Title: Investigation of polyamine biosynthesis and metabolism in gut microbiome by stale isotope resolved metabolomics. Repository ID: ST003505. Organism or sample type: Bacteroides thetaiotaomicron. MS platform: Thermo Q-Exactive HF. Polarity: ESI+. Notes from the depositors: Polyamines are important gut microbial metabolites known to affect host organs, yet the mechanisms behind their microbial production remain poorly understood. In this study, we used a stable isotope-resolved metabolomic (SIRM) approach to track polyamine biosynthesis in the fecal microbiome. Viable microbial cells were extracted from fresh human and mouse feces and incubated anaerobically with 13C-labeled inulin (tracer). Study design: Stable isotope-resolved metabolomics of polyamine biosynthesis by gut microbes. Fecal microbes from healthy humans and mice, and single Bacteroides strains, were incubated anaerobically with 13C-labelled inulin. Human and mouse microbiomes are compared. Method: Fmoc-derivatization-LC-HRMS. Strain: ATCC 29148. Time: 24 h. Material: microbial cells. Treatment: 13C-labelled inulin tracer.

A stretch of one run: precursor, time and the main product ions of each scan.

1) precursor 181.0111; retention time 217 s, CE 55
153.070 100, 152.062 42, 97.008 28, 174.985 20, 125.071 15, 75.027 11, 181.011 6, 70.066 5, 151.018 5, 121.065 4, 153.102 4, 78.998 4, 169.065 4, 154.073 4

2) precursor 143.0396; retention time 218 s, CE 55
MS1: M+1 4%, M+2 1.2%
120.024 100, 97.008 94, 78.998 40, 138.034 31, 60.987 21, 102.014 10, 61.030 9, 65.912 8, 106.974 8

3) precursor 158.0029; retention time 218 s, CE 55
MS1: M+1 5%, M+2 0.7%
97.008 100, 125.003 61, 106.992 42, 78.998 36, 120.024 8, 130.008 5, 148.018 4

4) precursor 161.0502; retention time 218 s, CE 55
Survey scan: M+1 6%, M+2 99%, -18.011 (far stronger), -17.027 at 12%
138.034 100, 97.008 17, 161.051 13, 120.024 10, 56.966 5, 78.998 5, 84.960 4, 114.971 3

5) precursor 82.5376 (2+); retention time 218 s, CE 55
71.030 100, 56.966 42, 80.035 29, 82.538 28, 100.025 22, 55.055 9, 72.029 8, 118.035 7, 62.025 6, 76.516 5, 91.543 5, 121.958 5, 67.511 4, 58.999 4

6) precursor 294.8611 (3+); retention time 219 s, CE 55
84.960 100, 102.092 93, 202.107 60, 123.117 47, 81.071 44, 145.050 44, 84.081 36, 285.113 30, 303.123 25, 159.066 24, 99.045 19, 114.565 19, 216.124 15, 102.971 15

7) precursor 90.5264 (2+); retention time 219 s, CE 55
68.953 100, 56.966 67, 113.964 39, 76.516 18, 131.975 16, 72.938 16, 87.005 15, 67.511 13, 79.019 11, 115.964 11, 71.930 9, 71.335 8, 65.039 7, 58.506 7

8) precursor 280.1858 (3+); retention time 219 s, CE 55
149.024 100, 123.117 27, 84.960 26, 145.050 25, 202.108 19, 120.081 16, 150.027 15, 81.071 14, 84.081 13, 99.045 12, 159.066 11, 216.123 9, 283.030 9, 102.092 9

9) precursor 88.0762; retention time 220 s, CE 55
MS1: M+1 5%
88.076 100, 70.066 1, 67.952 1, 66.953 1

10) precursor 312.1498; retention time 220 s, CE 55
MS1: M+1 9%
160.055 100, 179.086 77, 158.039 33, 269.108 31, 289.134 31, 178.078 26, 180.089 25, 243.129 19, 225.118 16, 271.123 16, 84.960 13, 183.071 10, 72.081 10, 253.113 10

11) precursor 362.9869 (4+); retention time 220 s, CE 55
202.107 100, 339.113 74, 145.050 65, 102.092 45, 143.094 39, 123.117 37, 120.081 34, 114.565 28, 203.111 22, 130.065 21, 216.123 21, 321.103 19, 293.107 19, 277.070 18

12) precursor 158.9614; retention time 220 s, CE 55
97.008 100, 125.003 61, 106.992 43, 78.998 35, 120.024 10, 55.935 5, 130.008 5, 148.019 4, 60.987 3

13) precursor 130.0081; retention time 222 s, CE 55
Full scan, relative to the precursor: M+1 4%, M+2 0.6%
97.008 100, 78.998 26, 120.024 22, 60.987 7

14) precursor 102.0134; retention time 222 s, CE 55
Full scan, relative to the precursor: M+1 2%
97.008 100, 78.998 31, 60.987 11

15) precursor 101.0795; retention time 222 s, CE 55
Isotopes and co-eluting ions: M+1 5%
97.008 100, 78.998 33, 101.080 24, 58.030 14, 60.987 10, 69.034 8

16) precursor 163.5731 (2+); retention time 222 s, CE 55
116.967 100, 135.044 69, 139.982 66, 133.029 62, 95.050 34, 56.966 26, 80.946 25, 137.042 21, 79.055 15, 97.008 13, 98.956 11, 105.034 11, 121.958 11, 70.066 9

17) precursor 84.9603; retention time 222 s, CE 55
84.960 100, 56.966 96, 71.953 23

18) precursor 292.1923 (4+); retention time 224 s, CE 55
202.108 100, 123.117 72, 102.092 71, 145.050 66, 81.071 65, 84.081 37, 143.094 36, 203.483 35, 99.045 26, 247.993 25, 159.065 24, 216.123 24, 304.877 20, 114.566 18

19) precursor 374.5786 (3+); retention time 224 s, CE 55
202.107 100, 145.050 65, 123.117 64, 81.070 60, 84.081 51, 344.148 37, 150.035 37, 804.014 35, 273.889 34, 751.718 33, 225.929 32, 237.503 31, 182.588 31, 289.754 30

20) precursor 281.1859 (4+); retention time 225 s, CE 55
202.108 100, 123.117 82, 145.050 78, 81.071 71, 210.985 58, 84.081 36, 159.065 34, 99.044 30, 234.952 28, 114.566 26, 102.092 23, 258.989 21, 258.170 21, 79.055 16

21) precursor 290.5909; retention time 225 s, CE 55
202.107 100, 145.050 66, 123.117 50, 102.092 32, 143.094 29, 114.566 22, 216.123 19, 227.139 17, 181.097 15, 159.065 15, 203.111 14, 204.253 13, 232.998 12, 273.103 11

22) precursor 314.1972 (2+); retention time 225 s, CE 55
130.086 100, 145.050 79, 123.117 77, 202.107 75, 73.029 73, 81.071 70, 99.045 58, 84.081 50, 160.055 44, 216.123 42, 159.066 39, 102.092 34, 270.112 28, 84.960 25

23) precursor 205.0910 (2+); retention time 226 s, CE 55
149.024 100, 120.081 87, 86.097 64, 161.065 64, 139.052 54, 97.008 54, 56.966 50, 163.028 45, 183.078 28, 146.060 26, 132.081 25, 207.054 24, 119.002 22, 91.055 20

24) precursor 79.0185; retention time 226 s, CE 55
56.966 100, 67.511 19, 76.516 17, 60.987 9, 79.019 7, 58.505 7, 79.022 4

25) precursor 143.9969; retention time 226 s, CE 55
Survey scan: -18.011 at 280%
121.966 100, 120.024 93, 84.960 79, 62.930 73, 97.008 72, 138.035 30, 78.998 28, 115.943 16, 65.964 15, 136.934 14

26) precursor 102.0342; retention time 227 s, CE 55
97.008 100, 78.998 30, 60.987 9

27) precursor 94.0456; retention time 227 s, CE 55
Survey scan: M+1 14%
91.002 100, 67.055 71, 92.000 37, 91.055 29, 80.978 25, 53.039 21

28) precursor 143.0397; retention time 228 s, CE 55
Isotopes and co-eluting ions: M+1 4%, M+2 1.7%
120.024 100, 97.008 82, 78.998 49, 138.034 39, 60.987 15, 65.882 13, 125.095 12, 65.903 11, 65.987 10, 102.014 10, 138.146 10, 58.952 9

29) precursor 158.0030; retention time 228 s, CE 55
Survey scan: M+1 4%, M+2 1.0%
97.008 100, 125.003 53, 106.992 40, 78.998 39, 120.024 7, 148.019 4, 130.008 4

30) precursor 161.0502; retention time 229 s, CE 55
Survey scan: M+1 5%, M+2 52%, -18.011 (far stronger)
138.034 100, 97.008 15, 161.050 12, 120.024 10, 78.998 5, 56.966 5, 114.971 5, 84.960 4, 91.055 3

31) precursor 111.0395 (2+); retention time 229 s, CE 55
105.004 100, 68.953 87, 106.005 67, 70.943 52, 100.025 51, 96.531 46, 86.993 44, 207.163 38, 55.055 31, 107.001 27, 105.537 26, 68.306 24, 207.173 23, 56.966 23

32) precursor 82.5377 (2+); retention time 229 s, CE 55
71.030 100, 56.966 32, 80.035 26, 82.538 21, 100.025 19, 72.029 10, 71.530 9, 67.511 9, 55.055 8, 62.025 5, 118.035 5, 80.536 5, 59.522 5, 121.958 4

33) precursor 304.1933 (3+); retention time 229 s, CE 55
123.117 100, 81.071 95, 145.050 83, 202.107 82, 130.086 80, 84.081 79, 102.092 59, 258.139 58, 286.135 48, 99.044 47, 130.065 46, 216.123 34, 114.565 32, 73.029 30

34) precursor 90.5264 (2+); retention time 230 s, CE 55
68.953 100, 56.966 59, 113.964 47, 72.938 23, 67.511 23, 131.975 14, 79.019 14, 76.516 13, 87.005 13, 68.572 11, 166.611 10, 71.410 10, 74.377 10, 148.388 10

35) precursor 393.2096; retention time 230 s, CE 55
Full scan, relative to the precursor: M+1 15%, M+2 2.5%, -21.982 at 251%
393.210 100, 70.066 4, 182.903 4, 149.023 3, 304.872 3, 150.027 2, 154.908 2, 286.858 2, 120.081 2, 116.130 2, 106.873 2, 66.917 2, 171.857 2

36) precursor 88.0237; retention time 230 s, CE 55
70.066 100, 88.022 69, 66.953 60

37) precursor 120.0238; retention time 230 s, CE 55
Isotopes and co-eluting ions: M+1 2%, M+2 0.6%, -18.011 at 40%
97.008 100, 103.055 94, 120.024 74, 78.998 44, 66.004 42, 65.899 34, 72.905 34, 65.916 32, 79.920 26

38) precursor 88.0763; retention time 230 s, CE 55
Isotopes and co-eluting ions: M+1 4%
88.076 100, 70.066 1, 54.081 1, 74.018 1

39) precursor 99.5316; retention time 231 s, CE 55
58.030 100, 69.034 60, 82.066 17, 71.050 9, 72.045 7, 68.953 6, 58.978 5, 72.082 5, 68.015 5, 70.066 5, 58.066 4

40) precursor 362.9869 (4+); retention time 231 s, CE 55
339.113 100, 202.107 81, 145.050 61, 120.081 52, 102.092 33, 123.117 32, 130.065 32, 116.071 22, 207.282 18, 277.070 18, 143.094 17, 321.103 14, 324.217 13, 176.050 12

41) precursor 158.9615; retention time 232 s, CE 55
97.008 100, 125.003 48, 78.998 36, 106.992 35, 120.024 7, 55.935 4, 148.019 4, 60.987 4, 130.008 4

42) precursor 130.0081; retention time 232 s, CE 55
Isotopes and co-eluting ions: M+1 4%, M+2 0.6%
97.008 100, 78.998 25, 120.024 23, 60.987 7

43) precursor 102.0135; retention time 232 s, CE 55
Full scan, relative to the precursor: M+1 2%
97.008 100, 78.998 30, 60.987 10

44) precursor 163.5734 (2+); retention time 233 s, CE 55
116.967 100, 139.982 79, 135.044 78, 133.029 62, 95.050 38, 80.946 28, 56.966 24, 79.055 17, 121.958 16, 105.034 14, 137.042 11, 98.956 10, 91.055 10, 97.008 8

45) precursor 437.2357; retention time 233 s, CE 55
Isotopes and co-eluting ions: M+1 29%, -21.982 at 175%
437.236 100, 304.873 56, 145.050 54, 84.081 48, 81.071 33, 311.056 31, 202.108 31, 271.769 28, 65.908 26, 314.162 26, 99.045 26, 124.846 23

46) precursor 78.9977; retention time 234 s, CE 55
56.966 100, 78.998 39, 76.516 20, 67.511 14, 60.987 11, 58.506 5

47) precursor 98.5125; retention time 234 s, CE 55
56.966 100, 68.953 47, 70.066 6, 81.071 5, 87.005 5, 72.938 4

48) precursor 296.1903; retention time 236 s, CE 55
202.107 100, 123.117 72, 145.050 68, 130.087 30, 143.094 29, 114.565 27, 248.976 24, 286.116 18, 191.540 18, 281.297 16, 285.114 15, 283.537 14, 102.377 14, 191.551 14

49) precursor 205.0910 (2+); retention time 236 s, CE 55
161.065 100, 163.028 58, 139.052 54, 183.078 51, 207.054 50, 149.024 43, 86.097 38, 233.070 31, 126.044 24, 119.002 23, 189.044 22, 120.081 20, 56.966 20, 97.008 16

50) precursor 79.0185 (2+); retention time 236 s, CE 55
97.008 100, 56.966 47, 120.024 13, 76.516 7, 67.511 5, 60.987 4, 95.050 3, 79.018 3, 88.024 3

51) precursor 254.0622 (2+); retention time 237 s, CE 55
242.960 100, 198.934 64, 210.036 56, 286.986 54, 188.023 50, 232.049 47, 154.908 39, 331.011 24, 166.010 24, 203.660 22, 304.870 20, 175.016 19, 153.002 17, 97.008 14

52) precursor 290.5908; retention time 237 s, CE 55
202.108 100, 145.050 55, 123.117 55, 102.092 34, 143.094 30, 216.123 21, 273.103 20, 114.566 20, 159.066 17, 160.055 15, 272.127 14, 181.097 13, 270.111 12, 245.108 12

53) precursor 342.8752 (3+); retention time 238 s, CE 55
202.107 100, 145.050 91, 314.082 72, 139.003 71, 86.097 70, 123.117 66, 84.081 62, 81.071 51, 99.045 48, 229.155 43, 159.066 40, 102.092 36, 157.014 29, 143.094 27

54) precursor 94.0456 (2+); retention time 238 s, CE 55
148.969 100, 130.958 65, 121.958 49, 67.055 46, 91.002 45, 150.966 30, 91.482 27, 91.055 22, 132.955 22, 102.510 21, 90.532 20, 99.537 20, 104.908 19, 71.030 17

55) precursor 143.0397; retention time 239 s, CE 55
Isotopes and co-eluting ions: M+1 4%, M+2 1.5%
120.024 100, 97.008 64, 138.035 31, 78.998 22, 60.987 15, 84.960 11, 102.013 9, 141.149 6

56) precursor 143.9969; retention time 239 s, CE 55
120.024 100, 121.967 90, 97.008 82, 62.930 75, 84.960 69, 78.998 29, 138.034 28, 102.971 21, 56.966 19, 65.884 19, 65.999 18, 65.986 18, 97.066 17, 92.880 16

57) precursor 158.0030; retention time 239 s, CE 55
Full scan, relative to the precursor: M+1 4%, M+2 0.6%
97.008 100, 125.003 54, 106.992 39, 78.998 35, 120.024 8, 130.008 5, 148.019 4

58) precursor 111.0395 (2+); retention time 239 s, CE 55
105.004 100, 68.953 50, 100.025 46, 86.993 39, 70.943 34, 106.005 33, 88.953 27, 208.009 25, 107.001 23, 71.245 20, 101.025 20, 87.994 17, 108.039 16, 105.537 16

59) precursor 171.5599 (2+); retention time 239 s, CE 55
97.008 100, 72.045 42, 120.024 40, 89.072 31, 78.998 25, 144.081 23, 56.966 21, 148.019 20, 130.967 18, 148.977 17, 130.008 17, 107.951 16, 91.055 15, 83.086 14

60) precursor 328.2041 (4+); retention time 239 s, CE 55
301.086 100, 145.050 72, 319.097 60, 202.108 59, 123.117 39, 102.092 30, 143.094 23, 203.082 22, 99.045 21, 324.102 17, 114.566 17, 216.123 17, 304.883 15, 129.019 10

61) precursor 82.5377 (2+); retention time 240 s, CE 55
71.030 100, 56.966 50, 80.035 30, 82.538 21, 100.025 21, 72.029 13, 67.511 10, 55.055 9, 71.530 8, 76.516 7, 81.034 4, 121.958 4, 148.969 4, 118.035 4

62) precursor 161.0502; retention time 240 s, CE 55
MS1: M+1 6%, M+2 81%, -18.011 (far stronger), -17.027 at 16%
138.034 100, 161.050 14, 97.008 13, 120.024 9, 114.971 5, 56.966 4, 118.066 4, 78.998 3

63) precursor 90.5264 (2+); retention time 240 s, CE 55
68.953 100, 56.966 66, 113.964 46, 131.974 15, 65.039 14, 72.938 13, 87.005 13, 71.124 11, 84.383 9, 115.965 9, 92.764 9, 74.051 9, 80.706 8, 71.060 8

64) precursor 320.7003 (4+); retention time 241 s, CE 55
297.103 100, 202.108 82, 145.050 59, 123.117 53, 216.123 43, 99.045 39, 143.094 34, 114.566 29, 159.066 24, 279.092 21, 102.092 20, 208.055 19, 236.086 18, 287.146 17

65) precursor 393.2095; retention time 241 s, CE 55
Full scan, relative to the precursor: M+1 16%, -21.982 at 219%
393.210 100, 182.902 11, 84.081 9, 304.879 8, 145.050 7, 81.071 6, 70.066 6, 154.908 5, 168.024 4, 149.023 4, 150.027 4, 211.113 4, 65.925 4, 94.083 4

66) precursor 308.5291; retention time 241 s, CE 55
202.108 100, 145.050 88, 247.087 33, 143.094 32, 159.066 29, 216.123 26, 203.111 19, 262.098 17, 304.875 15, 264.114 15, 211.883 13, 137.060 12, 260.941 11, 194.967 11

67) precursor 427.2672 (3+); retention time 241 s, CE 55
202.108 100, 145.050 77, 123.117 61, 136.076 47, 216.123 46, 99.045 38, 159.066 36, 128.107 32, 116.071 24, 114.565 23, 102.092 23, 143.094 23, 139.123 21, 120.081 20

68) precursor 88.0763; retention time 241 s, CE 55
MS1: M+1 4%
88.076 100, 70.066 1, 61.029 1, 72.081 1, 60.989 1, 66.004 1

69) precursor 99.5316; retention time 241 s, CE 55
58.030 100, 69.034 54, 82.066 18, 72.045 9, 56.050 4, 72.881 3

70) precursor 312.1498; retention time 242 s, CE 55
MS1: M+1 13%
160.055 100, 179.086 68, 158.039 35, 269.108 32, 289.134 31, 178.078 27, 243.129 22, 180.089 19, 225.118 17, 271.124 15, 253.113 12, 183.071 11, 72.082 10, 229.076 7

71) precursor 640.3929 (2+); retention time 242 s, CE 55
202.108 100, 216.123 94, 159.065 93, 123.117 89, 145.050 69, 99.045 53, 102.092 45, 115.039 37, 207.277 24, 285.181 22, 228.124 18, 242.139 17, 95.086 15, 454.755 15

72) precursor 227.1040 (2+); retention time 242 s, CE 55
86.097 100, 176.014 87, 204.009 73, 161.065 61, 199.087 58, 86.061 57, 207.054 56, 163.028 51, 114.055 46, 183.078 46, 233.070 38, 205.091 36, 139.052 28, 68.050 26

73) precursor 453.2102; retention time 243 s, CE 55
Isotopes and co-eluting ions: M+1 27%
163.028 100, 207.054 62, 233.070 56, 304.878 34, 56.966 30, 70.066 25, 96.880 25, 87.001 23, 138.112 23, 156.838 22, 277.097 22, 189.044 21, 249.957 20, 304.858 20

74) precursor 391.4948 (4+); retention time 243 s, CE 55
202.108 100, 145.050 52, 149.023 40, 123.117 39, 216.123 35, 143.094 32, 159.065 30, 114.566 17, 203.111 13, 184.134 9, 285.182 8, 227.139 8, 115.039 7, 324.217 7

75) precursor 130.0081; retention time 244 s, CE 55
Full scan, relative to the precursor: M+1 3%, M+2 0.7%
97.008 100, 78.998 26, 120.024 24, 60.987 7

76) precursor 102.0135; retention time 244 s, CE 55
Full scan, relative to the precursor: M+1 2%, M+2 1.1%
97.008 100, 78.998 31, 60.987 11

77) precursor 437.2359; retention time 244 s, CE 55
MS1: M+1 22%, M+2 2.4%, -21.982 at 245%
437.236 100, 304.883 4, 304.863 4, 145.050 3, 102.092 3, 99.045 3, 84.081 3, 202.107 3, 81.071 2, 237.979 2, 65.950 2, 428.706 2, 65.929 2, 202.160 2

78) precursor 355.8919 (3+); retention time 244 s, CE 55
202.108 100, 145.050 88, 84.081 66, 81.071 59, 123.117 47, 99.045 40, 102.092 28, 114.566 24, 91.055 24, 143.094 24, 216.123 15, 159.065 15, 91.058 14, 1062.954 13

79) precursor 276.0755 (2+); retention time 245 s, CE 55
242.960 100, 136.076 95, 286.986 73, 232.049 71, 210.036 61, 198.934 51, 107.050 50, 188.023 49, 254.062 46, 86.097 29, 154.908 29, 331.013 28, 166.010 17, 175.015 17

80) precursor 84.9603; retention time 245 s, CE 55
56.966 100, 84.960 94, 71.953 23

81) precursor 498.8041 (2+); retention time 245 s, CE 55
84.081 100, 159.065 95, 207.054 93, 216.124 90, 233.070 89, 81.071 83, 163.028 72, 145.050 71, 202.107 71, 123.117 69, 99.045 60, 251.080 50, 277.097 43, 203.985 40

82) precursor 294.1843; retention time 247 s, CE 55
202.107 100, 285.112 100, 120.058 56, 145.050 52, 123.117 52, 160.055 43, 204.874 40, 114.565 24, 143.094 24, 122.055 22, 159.065 18, 216.123 17, 203.111 15, 289.136 14

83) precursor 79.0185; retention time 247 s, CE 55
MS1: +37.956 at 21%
56.966 100, 76.516 25, 67.511 25, 60.987 12, 58.505 5, 79.019 4, 60.045 4, 72.938 3, 68.329 3, 79.022 3, 71.147 3

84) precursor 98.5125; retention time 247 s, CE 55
56.966 100, 68.953 54, 70.066 7, 72.938 6, 87.005 4, 90.948 4, 81.071 3, 67.953 3, 71.050 3

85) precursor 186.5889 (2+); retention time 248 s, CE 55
56.966 100, 165.139 58, 161.071 46, 152.065 43, 70.066 34, 86.097 30, 202.572 28, 88.022 23, 163.573 20, 172.579 18, 55.935 16, 304.866 16, 225.055 13, 144.048 13

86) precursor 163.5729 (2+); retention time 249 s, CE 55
116.966 100, 135.044 86, 133.029 67, 139.982 67, 56.966 40, 95.050 29, 80.946 22, 121.958 20, 91.055 18, 120.081 16, 70.066 15, 79.055 14, 105.034 12, 165.139 12

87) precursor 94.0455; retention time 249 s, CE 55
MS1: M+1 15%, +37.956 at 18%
67.055 100, 91.002 94, 80.932 28, 91.055 26, 92.000 22, 55.055 17, 53.039 14, 60.973 14, 88.025 12, 71.030 12

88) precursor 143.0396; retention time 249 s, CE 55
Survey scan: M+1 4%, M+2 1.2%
120.024 100, 97.008 82, 138.034 39, 78.998 35, 60.987 11, 102.014 9, 143.040 8, 84.960 7

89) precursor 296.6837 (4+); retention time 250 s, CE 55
202.107 100, 145.050 84, 120.058 75, 123.117 67, 84.960 60, 84.081 50, 216.123 37, 122.055 32, 99.045 32, 287.146 28, 102.092 28, 143.094 27, 206.317 27, 283.031 24

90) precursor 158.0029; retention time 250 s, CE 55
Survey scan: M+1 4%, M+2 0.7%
97.008 100, 125.003 54, 106.992 39, 78.998 36, 120.024 7, 130.008 4, 148.019 4, 60.987 4

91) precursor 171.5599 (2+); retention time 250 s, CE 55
97.008 100, 72.045 49, 120.024 48, 144.081 35, 56.966 31, 89.072 30, 91.055 21, 148.019 21, 78.998 21, 130.008 20, 83.086 17, 148.977 16, 138.057 14, 84.960 14
